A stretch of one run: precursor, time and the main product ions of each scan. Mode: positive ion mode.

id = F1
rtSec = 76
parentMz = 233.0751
#ProductMz,height (%)
131.0447,10
149.0526,10
163.0781,15
178.8589,11
181.0522,14
184.1226,4
187.1452,16
195.9088,9
205.0098,14
207.0547,11
215.0113,10
215.9240,7
217.1049,7
233.0778,100
$$$$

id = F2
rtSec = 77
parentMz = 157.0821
#ProductMz,height (%)
111.0827,13
132.0842,18
139.0749,17
139.1242,15
140.0135,26
157.0852,100
$$$$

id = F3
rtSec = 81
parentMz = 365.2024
#ProductMz,height (%)
117.0911,21
124.0374,20
137.0577,30
146.0607,20
160.0986,28
173.1681,22
183.0996,38
188.0723,90
189.0613,25
189.0911,28
190.0661,24
199.0617,22
205.0985,100
206.0891,22
207.0508,25
207.1053,32
209.0760,24
251.0860,23
251.1207,28
253.0660,21
348.0970,28
349.1307,21
$$$$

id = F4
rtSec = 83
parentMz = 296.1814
#ProductMz,height (%)
170.0142,11
183.0991,100
184.1022,15
206.0833,11
207.9256,12
210.8592,7
210.9980,9
211.1340,12
222.0476,9
231.0878,9
233.9697,13
237.0748,9
248.9453,9
249.1276,11
260.8999,9
262.9917,9
269.1016,11
273.0525,10
275.0273,8
279.2276,11
281.0609,11
287.0486,10
$$$$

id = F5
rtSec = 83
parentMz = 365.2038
#ProductMz,height (%)
115.0779,13
136.0755,16
146.0626,37
160.9740,13
165.0728,15
167.0977,15
183.0991,45
184.0982,14
188.0482,20
188.0715,100
192.9708,16
205.0155,13
206.1090,17
211.0819,19
217.0608,13
245.0722,17
265.1372,15
275.0471,19
317.1247,18
324.9389,19
339.0863,19
340.2608,22
$$$$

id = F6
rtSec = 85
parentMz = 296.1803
#ProductMz,height (%)
139.0463,8
154.1228,9
159.0795,11
171.1011,11
181.0895,9
183.0982,100
184.1003,8
185.1013,16
205.0837,5
210.9863,9
220.1020,10
233.0170,8
239.2320,12
250.9822,8
254.0264,7
279.0676,9
294.1331,11
$$$$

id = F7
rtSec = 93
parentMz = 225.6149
#ProductMz,height (%)
76.0406,49
107.0850,45
123.0788,35
127.0563,56
130.0844,62
150.0998,44
162.0218,100
165.0344,55
167.0643,51
167.1063,89
170.0713,60
178.0899,33
183.0620,33
184.9692,47
206.9962,49
207.0507,42
207.0838,42
208.0290,35
209.0845,53
209.1161,42
209.1392,42
224.0889,62
$$$$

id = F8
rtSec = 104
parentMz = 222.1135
#ProductMz,height (%)
83.0847,25
97.9688,30
101.0980,41
104.9974,28
150.0584,33
159.0092,35
160.0229,16
167.0643,20
181.0521,19
181.0869,22
200.0867,38
203.0725,33
205.0354,29
205.0878,48
206.0490,26
222.1173,100
$$$$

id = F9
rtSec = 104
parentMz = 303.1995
#ProductMz,height (%)
95.0500,29
113.0612,30
117.0544,41
129.0507,24
141.1017,23
175.1232,22
182.1578,22
196.9470,25
199.0318,32
201.0852,21
223.0725,27
225.0190,25
226.1526,28
233.8813,29
258.1184,27
261.1154,20
266.1207,32
274.0966,22
285.1961,21
286.9170,21
287.2409,24
303.1989,100
$$$$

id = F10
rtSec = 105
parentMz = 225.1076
#ProductMz,height (%)
79.0542,80
109.0663,43
110.0710,37
123.0810,74
150.0388,100
154.9820,54
159.9649,46
169.0858,54
177.0523,52
179.0693,37
183.1105,50
184.9584,39
185.9917,59
188.9748,41
191.1382,41
207.0192,61
209.1507,30
$$$$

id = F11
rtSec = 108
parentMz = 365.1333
#ProductMz,height (%)
111.0762,21
117.0522,14
139.0488,24
151.0749,22
172.0638,19
177.0602,30
180.1020,39
183.0997,22
195.0983,20
205.0847,16
225.1205,22
234.1128,22
239.1089,18
253.9821,20
255.0278,30
269.7356,32
270.9077,21
291.1013,15
323.2716,25
348.1635,21
348.2490,35
365.1346,100
$$$$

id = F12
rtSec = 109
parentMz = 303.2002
#ProductMz,height (%)
86.0993,22
113.0611,15
116.0674,16
125.1041,17
136.0637,21
141.1158,16
143.1106,16
151.0479,14
174.1257,19
175.1217,13
176.1127,17
189.0458,15
226.1416,30
239.1488,14
268.1673,18
272.1809,15
274.0667,16
282.8831,18
284.1606,13
287.0534,21
301.2109,13
303.2030,100
$$$$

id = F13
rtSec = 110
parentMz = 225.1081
#ProductMz,height (%)
106.0347,21
119.0822,18
121.1030,29
123.0768,26
128.9876,18
147.1214,20
149.0990,22
151.1069,23
163.0274,24
182.0829,20
206.9766,28
207.0711,17
207.0969,19
207.1399,29
209.0964,12
209.1281,22
209.1770,22
211.0215,17
225.1100,100
$$$$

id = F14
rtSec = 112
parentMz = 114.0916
#ProductMz,height (%)
113.0581,18
113.0962,17
114.0704,19
114.0900,100
114.1342,25
$$$$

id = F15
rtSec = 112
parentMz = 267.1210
#ProductMz,height (%)
84.9559,17
111.0764,13
157.0992,17
173.1185,17
181.0433,21
200.0336,11
204.1242,12
206.0522,15
207.0625,17
209.1165,12
210.0506,20
216.0969,21
225.1090,40
227.0223,17
227.0884,12
246.0352,16
249.0731,20
249.1316,19
263.0373,18
265.0980,19
265.1603,22
267.1196,100
$$$$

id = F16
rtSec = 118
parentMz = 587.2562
#ProductMz,height (%)
86.0975,28
147.0727,24
203.0384,24
211.1426,30
249.0646,37
269.1177,24
297.1414,33
311.1309,39
313.1143,100
315.1059,25
327.1213,42
334.0989,25
350.9485,28
373.1087,36
374.1096,37
404.2847,27
448.6526,35
450.2147,33
461.1911,25
501.1923,34
576.2644,25
587.2628,89
$$$$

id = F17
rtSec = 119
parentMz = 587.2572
#ProductMz,height (%)
157.0292,22
203.0329,19
225.0908,17
261.0641,18
268.0736,16
269.0811,32
271.1211,20
297.1437,79
309.1431,18
311.1600,16
313.1152,100
314.1159,19
329.1244,16
371.1268,16
450.6927,25
464.2202,17
496.8697,16
501.1945,24
532.3734,20
538.7426,16
580.8203,24
587.2625,33
$$$$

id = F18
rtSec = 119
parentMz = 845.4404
#ProductMz,height (%)
257.1497,18
258.1557,3
275.1602,29
276.1629,4
297.1427,100
298.1452,14
373.1003,3
501.1843,4
571.2947,12
572.2942,4
587.2605,22
588.2634,9
589.2667,4
$$$$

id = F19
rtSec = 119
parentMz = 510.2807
#ProductMz,height (%)
101.0600,5
111.0815,29
122.0262,14
129.0648,21
130.0512,12
147.0766,16
148.0896,6
173.0606,5
236.1314,14
240.1215,14
257.1487,69
257.2203,6
258.1531,13
259.1574,13
274.7467,5
275.1010,7
275.1592,100
276.1632,15
297.1412,17
298.1432,8
319.1246,6
406.3378,6
$$$$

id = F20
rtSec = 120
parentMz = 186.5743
#ProductMz,height (%)
99.0787,18
111.0834,28
121.0483,16
122.0164,13
123.0768,16
127.0296,15
139.0476,17
143.1270,16
145.0418,14
151.0703,13
152.0583,18
153.0915,14
157.0589,22
165.0424,26
166.0615,36
166.1212,15
166.1469,20
167.1073,16
175.0509,17
175.0688,100
184.0712,17
184.0753,29
$$$$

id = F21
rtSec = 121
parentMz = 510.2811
#ProductMz,height (%)
101.0621,22
111.0785,22
147.0785,24
199.0406,22
215.1466,22
236.1341,33
239.1403,27
257.1506,100
258.1488,38
261.0580,26
275.1597,95
276.1319,22
279.1416,25
284.0909,22
297.1413,81
298.1452,22
301.1150,41
337.1022,20
425.6549,24
429.0018,28
457.6835,24
479.9488,33
$$$$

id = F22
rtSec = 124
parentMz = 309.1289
#ProductMz,height (%)
120.0793,12
123.0456,18
127.1101,16
185.0477,14
186.1166,18
191.1078,13
249.1086,14
251.1243,15
261.0316,17
268.9740,26
269.1210,14
273.1149,18
275.0817,18
275.1262,14
276.1147,13
287.0045,17
290.0693,14
291.1319,14
292.1284,24
297.0984,12
299.0823,18
309.1296,100
$$$$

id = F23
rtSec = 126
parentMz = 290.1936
#ProductMz,height (%)
85.0300,8
86.0311,6
87.0816,5
111.0846,4
119.0450,5
123.0462,8
139.0402,18
140.0416,4
145.0498,9
146.0480,6
151.0437,9
165.0546,5
176.1182,6
179.0693,7
183.0701,4
192.0755,5
204.1245,5
221.0723,4
242.0837,5
258.0641,5
275.1065,5
290.1965,100
$$$$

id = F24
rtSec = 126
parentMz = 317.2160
#ProductMz,height (%)
84.0806,10
111.0796,10
111.0951,8
116.0712,9
126.0862,10
126.1070,9
127.0914,12
128.0640,9
146.0169,10
149.0526,9
162.0192,8
164.0535,8
172.1064,20
175.0732,9
176.1027,8
185.1291,10
199.1442,10
200.1021,22
255.1165,10
301.1870,9
305.8534,10
317.2191,100
$$$$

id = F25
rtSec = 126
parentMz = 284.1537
#ProductMz,height (%)
89.0587,61
105.0341,58
117.0997,67
125.0953,58
133.0851,100
139.0723,47
159.0997,51
171.0778,44
177.1106,67
182.0557,79
193.1977,86
195.1068,40
199.1105,47
215.0264,46
221.0901,60
223.0874,44
228.0373,40
243.9931,63
246.0036,44
248.1290,46
265.1794,49
267.1646,44
$$$$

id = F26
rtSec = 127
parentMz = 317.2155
#ProductMz,height (%)
85.0457,7
111.0791,8
111.0931,8
112.0860,9
126.1040,8
144.1148,10
145.1447,8
149.0604,11
150.0682,6
172.0944,9
189.1166,9
189.1344,9
199.1470,8
215.1144,6
239.1215,7
270.0951,7
272.1156,9
282.1871,8
297.9678,7
299.2030,15
307.1060,7
317.2176,100
$$$$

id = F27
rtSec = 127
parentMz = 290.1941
#ProductMz,height (%)
87.0315,13
123.0480,13
139.0450,12
140.0393,12
145.0488,21
146.1204,14
147.0246,12
161.0322,16
167.0669,14
169.0522,12
178.9601,12
190.0963,15
194.1345,14
207.0594,16
211.0994,12
213.1122,13
247.1357,16
250.0779,13
271.0129,12
272.1682,12
273.0907,12
290.1976,100
$$$$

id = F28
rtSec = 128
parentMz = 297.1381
#ProductMz,height (%)
83.9091,12
101.0780,12
119.0473,14
130.0390,12
136.0709,11
137.0600,11
169.0541,13
173.0580,14
177.1160,10
181.0602,12
191.0805,13
195.0429,10
213.1238,9
223.1232,14
229.9994,13
249.1057,12
260.0740,9
278.1306,14
281.1277,12
288.1227,12
295.1562,9
297.1400,100
$$$$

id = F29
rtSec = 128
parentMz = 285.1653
#ProductMz,height (%)
89.0580,23
113.0596,20
116.0703,17
121.0262,20
133.0815,16
149.1134,18
173.0947,14
181.1219,14
193.0871,19
210.0706,15
211.1167,18
222.1605,17
226.1168,20
242.0498,22
254.0935,21
267.0768,14
267.1540,23
267.9725,28
268.2563,19
269.1148,14
283.1676,18
285.1688,100
$$$$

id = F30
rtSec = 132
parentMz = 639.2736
#ProductMz,height (%)
129.0644,6
160.1390,9
162.0214,34
170.0559,7
179.0479,83
180.0523,15
181.0416,10
259.0218,6
288.1431,7
293.1030,6
293.1542,100
294.1551,7
295.1499,13
299.1551,6
339.1380,6
505.3805,6
506.9173,8
521.1440,6
526.3212,7
537.1680,6
561.7344,10
604.1356,6
$$$$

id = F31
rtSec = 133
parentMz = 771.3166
#ProductMz,height (%)
162.0181,12
179.0475,82
180.0521,9
181.1328,9
194.0625,9
258.0996,10
286.1320,10
293.1533,100
294.1591,15
295.1327,10
295.1681,11
299.1449,10
303.0844,9
352.1105,9
397.1775,11
590.9774,9
653.9941,10
684.4129,13
699.7578,10
714.9426,11
746.4431,12
769.3593,14
$$$$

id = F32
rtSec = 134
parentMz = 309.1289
#ProductMz,height (%)
101.0601,13
150.0879,11
151.0874,7
175.0365,9
185.0806,17
186.0545,7
189.0271,9
193.0457,13
193.1177,11
205.9749,9
219.1492,8
221.0726,8
227.1634,8
230.9247,8
236.0490,12
237.0659,9
249.1059,7
261.8565,12
267.0608,12
293.0930,10
294.1099,9
309.1301,100
$$$$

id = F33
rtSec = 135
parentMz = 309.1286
#ProductMz,height (%)
98.9766,10
102.9707,9
140.0014,12
153.0643,11
167.1105,8
184.0764,8
185.0836,17
186.0785,7
190.0851,9
193.0066,9
193.1117,7
213.0393,8
219.0161,10
221.0810,10
223.0783,7
225.9968,9
227.0998,8
237.0409,9
267.0569,8
291.1726,9
306.8849,9
309.1313,100
$$$$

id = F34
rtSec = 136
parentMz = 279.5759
#ProductMz,height (%)
98.9765,34
116.9874,30
165.0904,39
167.0691,43
169.0507,41
185.0807,90
193.0408,32
206.1201,32
211.0526,62
216.0464,33
218.1091,29
223.0549,33
223.0975,30
232.0588,40
236.0391,29
257.0377,30
259.0653,78
263.0876,32
267.0795,31
268.0714,69
275.0796,30
277.0760,100
$$$$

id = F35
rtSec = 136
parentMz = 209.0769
#ProductMz,height (%)
105.0707,16
119.0883,16
121.0676,12
128.1043,11
150.0898,14
151.0747,17
166.0591,16
178.0631,11
179.0331,14
179.0637,7
181.0840,12
181.1134,10
189.0484,15
190.1261,16
191.0195,9
191.0498,19
193.1420,14
194.0574,28
199.0371,15
209.0763,100
$$$$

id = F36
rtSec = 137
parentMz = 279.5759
#ProductMz,height (%)
129.0687,16
133.0492,18
143.1029,17
144.0621,15
159.0303,27
185.0805,77
195.0622,17
196.0034,17
202.0464,17
211.0616,22
217.0460,18
223.0537,28
225.0100,17
232.0575,40
234.0549,16
239.0843,17
259.0643,32
263.0917,26
268.0277,21
268.0703,100
269.0720,18
277.0721,32
$$$$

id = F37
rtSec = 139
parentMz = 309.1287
#ProductMz,height (%)
86.0939,8
101.0600,9
123.0855,7
129.0779,7
144.0121,8
153.0543,8
162.0234,15
163.0246,15
167.1467,7
179.0463,27
185.0790,8
225.1147,7
247.0825,9
251.1024,8
259.0825,7
263.1339,8
264.1266,7
291.0463,22
291.2443,8
292.1167,7
307.1291,7
309.1315,100
$$$$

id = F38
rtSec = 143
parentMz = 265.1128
#ProductMz,height (%)
84.0313,34
143.1053,16
152.0212,21
162.0243,16
182.9731,27
193.1423,37
201.0428,28
202.0982,31
206.0889,23
207.0994,42
213.0452,18
217.0813,26
223.0903,20
229.0549,19
245.1765,16
246.1410,20
247.0886,33
247.2357,16
249.0773,18
249.1071,25
256.1194,29
265.1120,100
$$$$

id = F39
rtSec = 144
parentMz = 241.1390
#ProductMz,height (%)
95.0482,11
101.0621,10
112.0819,11
125.0911,13
135.0879,12
137.1185,10
144.1031,10
154.0664,11
155.1038,11
157.1143,8
177.0739,9
184.1012,17
195.0237,9
197.1268,12
207.0683,15
207.1027,11
222.1519,8
223.0938,11
223.1385,11
225.1122,9
239.0541,9
241.1397,100
$$$$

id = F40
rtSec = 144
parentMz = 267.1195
#ProductMz,height (%)
91.0566,12
123.9799,17
141.0618,15
155.1113,15
162.0348,15
165.0603,15
173.0426,13
187.0610,16
187.1073,14
203.1070,14
206.1266,16
209.0417,16
219.0668,17
221.0757,21
225.1031,15
227.0764,14
227.1185,13
231.1337,16
245.0991,14
249.0746,12
265.1378,13
267.1189,100
$$$$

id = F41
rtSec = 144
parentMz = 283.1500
#ProductMz,height (%)
121.1031,18
123.0415,22
127.0745,22
177.0924,14
181.0525,17
188.1138,13
200.0449,24
205.1214,15
217.0817,14
229.1247,16
242.0098,13
243.0146,13
243.9935,17
247.1455,15
249.1438,13
264.0979,15
265.1429,16
266.1407,15
267.1292,19
274.1434,18
281.1048,16
283.1527,100
$$$$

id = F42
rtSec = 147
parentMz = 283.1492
#ProductMz,height (%)
123.0790,8
130.0527,7
135.0878,8
136.0803,7
167.1005,7
168.0414,6
179.0935,9
183.0461,8
183.0973,7
193.1259,6
199.9828,8
207.0395,8
229.0853,7
237.1702,7
241.0502,7
243.1045,6
249.1467,6
263.8970,7
265.1454,14
265.1830,7
266.1470,9
283.1527,100
$$$$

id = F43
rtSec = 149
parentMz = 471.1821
#ProductMz,height (%)
116.0698,15
141.0995,15
175.0734,25
181.0282,16
185.0405,20
192.0840,15
199.1894,18
223.0104,19
233.0813,15
255.0150,21
264.1009,20
281.1400,17
283.1494,45
284.1579,17
294.0210,16
320.1039,17
341.0956,18
425.1504,17
430.9589,18
437.1492,18
460.2216,20
471.1855,100
$$$$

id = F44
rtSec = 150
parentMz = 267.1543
#ProductMz,height (%)
84.0844,11
85.0330,12
116.0892,10
156.0949,8
169.0861,12
181.0872,9
187.0446,8
188.0892,9
192.0813,9
193.1315,14
194.0598,8
195.1015,10
202.1072,19
225.1067,14
228.1399,10
231.0700,11
249.1166,22
249.1400,14
251.0964,10
251.1406,11
259.1053,10
267.1555,100
$$$$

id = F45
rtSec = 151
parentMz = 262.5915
#ProductMz,height (%)
98.9766,46
113.0469,25
113.0583,22
116.9877,28
125.0954,22
158.9955,22
159.1073,24
161.0980,23
164.0632,28
193.0428,22
197.0676,26
199.1092,56
201.0119,22
206.0720,28
227.0972,22
228.0766,31
237.0811,30
251.0850,100
252.2114,26
253.0819,33
255.1167,24
260.0923,69
$$$$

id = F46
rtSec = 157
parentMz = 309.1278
#ProductMz,height (%)
99.0797,9
113.9616,10
123.0323,12
128.0323,12
144.9982,9
165.0880,9
175.1494,9
179.0474,13
183.0080,9
184.0737,11
188.0587,11
207.1308,8
209.0843,12
217.0841,8
247.0603,9
247.1354,9
274.0767,10
289.1398,17
291.1930,8
294.1105,10
307.1692,15
309.1288,100
$$$$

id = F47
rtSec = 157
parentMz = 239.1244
#ProductMz,height (%)
106.0386,10
131.9923,7
161.0927,15
162.0217,11
167.1053,18
169.0805,23
181.1136,12
184.9826,11
192.0974,13
192.1388,13
203.0661,14
204.1408,15
205.1187,12
207.1058,20
220.1020,16
220.1375,20
223.0486,19
223.0872,15
230.1018,14
239.1249,100
$$$$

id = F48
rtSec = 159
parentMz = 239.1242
#ProductMz,height (%)
105.0341,8
109.0642,9
116.0139,8
116.0740,10
123.0810,6
137.0949,8
139.0699,12
142.1088,13
159.0544,7
163.0741,8
181.0896,10
183.0485,8
195.1457,6
199.1133,7
201.0317,7
207.0994,7
220.0992,10
221.0545,9
221.1256,11
228.0824,10
230.1019,11
239.1250,100
$$$$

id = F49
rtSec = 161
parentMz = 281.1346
#ProductMz,height (%)
93.0743,18
99.0462,22
101.1041,18
143.1079,14
151.0286,14
153.0742,14
155.1037,16
160.0937,21
177.0685,19
182.0747,16
185.0264,14
217.0259,18
223.0937,14
225.1111,19
235.1290,16
235.9114,18
247.1516,18
258.1668,19
263.1287,14
265.1367,19
279.1348,14
281.1358,100
$$$$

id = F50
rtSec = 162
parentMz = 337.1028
#ProductMz,height (%)
125.0643,12
131.0152,11
139.0547,11
179.0642,16
186.1332,10
195.0987,11
202.9990,12
211.1140,10
249.1185,11
249.1751,11
257.0513,12
267.1486,15
273.1055,10
275.0804,16
277.0890,15
281.1514,11
311.0512,11
318.1793,13
326.1250,14
335.1427,13
335.2399,15
337.1041,100
$$$$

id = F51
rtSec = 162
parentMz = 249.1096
#ProductMz,height (%)
96.0799,6
120.0794,8
127.0788,7
130.0754,6
143.0840,6
145.1040,7
154.0563,6
157.0647,6
159.0836,10
170.0792,7
170.9894,6
171.0415,6
187.0780,17
189.0934,7
190.0935,7
201.0882,8
204.0803,14
205.0840,7
233.0751,6
235.0799,6
239.1215,8
249.1129,100
$$$$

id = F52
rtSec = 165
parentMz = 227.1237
#ProductMz,height (%)
95.0559,23
99.0441,21
109.1017,16
123.0811,42
123.1165,19
125.0976,15
126.0975,27
127.0792,18
127.1103,19
148.0478,23
167.1070,22
167.1313,15
168.1358,27
169.8923,14
173.1288,13
181.0335,19
191.0773,23
191.1494,17
209.1192,15
209.1534,39
211.0994,16
227.1270,100
$$$$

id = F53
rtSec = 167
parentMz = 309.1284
#ProductMz,height (%)
95.0830,7
101.0720,8
125.0998,8
136.0825,8
143.0339,11
151.0710,10
159.0022,8
161.0600,7
167.1029,8
194.0873,8
215.0790,9
221.0428,10
242.0683,8
265.1697,7
269.0363,10
287.1127,9
291.1366,12
291.2443,16
293.1744,8
300.0821,9
307.1137,7
309.1324,100
$$$$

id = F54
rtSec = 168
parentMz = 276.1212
#ProductMz,height (%)
97.9922,8
111.0804,100
111.1154,4
112.0843,11
113.8555,4
124.0076,6
159.0435,4
169.0585,14
169.0832,5
185.0237,8
203.0314,7
217.1048,4
221.0440,12
228.0931,4
241.1427,4
246.1013,10
247.0824,4
251.1052,5
262.1236,4
267.1255,4
269.1188,19
270.1014,6
$$$$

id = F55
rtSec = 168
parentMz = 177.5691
#ProductMz,height (%)
111.0594,17
111.0790,100
111.1035,12
112.0849,12
113.0918,17
119.0494,18
124.0053,16
125.0508,13
139.0042,15
142.0191,47
143.0624,17
152.0507,18
152.9828,17
153.0616,18
154.9597,13
157.0254,21
157.0564,16
160.0758,10
161.8596,6
166.0630,19
$$$$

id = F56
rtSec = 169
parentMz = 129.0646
#ProductMz,height (%)
83.0602,6
129.0656,100
$$$$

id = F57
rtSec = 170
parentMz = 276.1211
#ProductMz,height (%)
99.0006,8
111.0807,100
112.0839,30
113.0876,9
116.0054,8
137.0554,8
142.0164,9
143.1126,9
160.0281,8
166.0493,8
181.0550,8
184.0551,8
185.0204,10
191.0806,9
202.1005,8
223.1055,10
226.0750,8
251.1098,10
257.1553,8
258.0931,8
265.0500,8
269.1156,17
$$$$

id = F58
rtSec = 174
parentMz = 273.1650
#ProductMz,height (%)
85.0391,5
95.0501,9
109.0643,10
111.0805,6
140.1077,7
141.0663,7
143.0721,6
157.0916,6
160.1314,7
182.0827,8
194.0402,6
207.9976,6
211.0284,7
212.1975,6
215.0412,6
215.0996,6
233.0843,9
257.1438,6
262.0304,6
263.0779,6
265.0750,6
273.1661,100
$$$$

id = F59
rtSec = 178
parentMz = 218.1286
#ProductMz,height (%)
85.0279,34
86.9878,58
89.0626,58
104.9998,39
113.0600,100
114.0617,31
123.0369,48
129.0394,51
131.0743,25
137.0553,48
155.0515,39
170.0688,28
171.0753,58
183.0971,36
183.1322,57
186.0652,30
187.0743,48
195.1208,54
200.0277,43
203.0102,19
213.1093,27
$$$$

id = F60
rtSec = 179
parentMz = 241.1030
#ProductMz,height (%)
95.0481,8
111.0658,6
119.0429,10
121.1007,7
125.1176,15
139.1123,10
149.0940,11
150.9918,6
153.1283,11
163.1162,13
169.0445,9
169.0626,9
187.0743,8
196.1737,9
197.1931,7
200.0925,9
205.1211,10
205.1867,8
208.0550,8
223.1321,13
239.0537,8
241.1042,100
$$$$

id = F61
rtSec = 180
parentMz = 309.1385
#ProductMz,height (%)
98.0772,11
107.0480,11
116.0696,12
117.0910,13
139.0498,11
163.0626,11
169.1194,11
181.0440,10
192.0422,12
192.1085,10
193.1533,11
218.1005,11
221.0840,12
229.0638,10
245.1452,15
251.1053,14
280.1866,10
291.1406,11
291.1916,14
293.2117,13
307.1563,27
309.1390,100
$$$$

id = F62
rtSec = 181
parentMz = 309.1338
#ProductMz,height (%)
109.0435,21
109.0643,19
109.1018,18
122.0274,19
123.1143,31
139.0490,21
143.0983,24
147.0440,20
159.0848,21
165.0976,21
177.0870,36
189.0462,18
236.1163,20
247.0702,18
248.1513,23
255.1359,21
273.1055,19
289.1430,19
290.1783,25
293.1713,21
307.1526,30
309.1335,100
$$$$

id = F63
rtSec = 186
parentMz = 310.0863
#ProductMz,height (%)
85.0935,48
97.0270,42
99.0401,52
128.0460,55
158.9992,53
161.0549,47
168.0284,42
173.0606,44
173.1261,45
184.0658,45
210.0532,66
228.0674,48
247.0762,45
248.0663,53
263.1063,90
265.0238,42
291.1073,49
293.0756,64
295.0871,44
308.1180,47
308.1572,86
310.0886,100
$$$$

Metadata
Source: Homo sapiens
Acquired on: maXis
Sample: method: reverse phase C18, positive ESI, Maxis Impact II; clinical group: healthy; time: Week 4; material: skin swab, armpit
Title: Lululemon clothes study
Keywords: clothes, beauty
Accession: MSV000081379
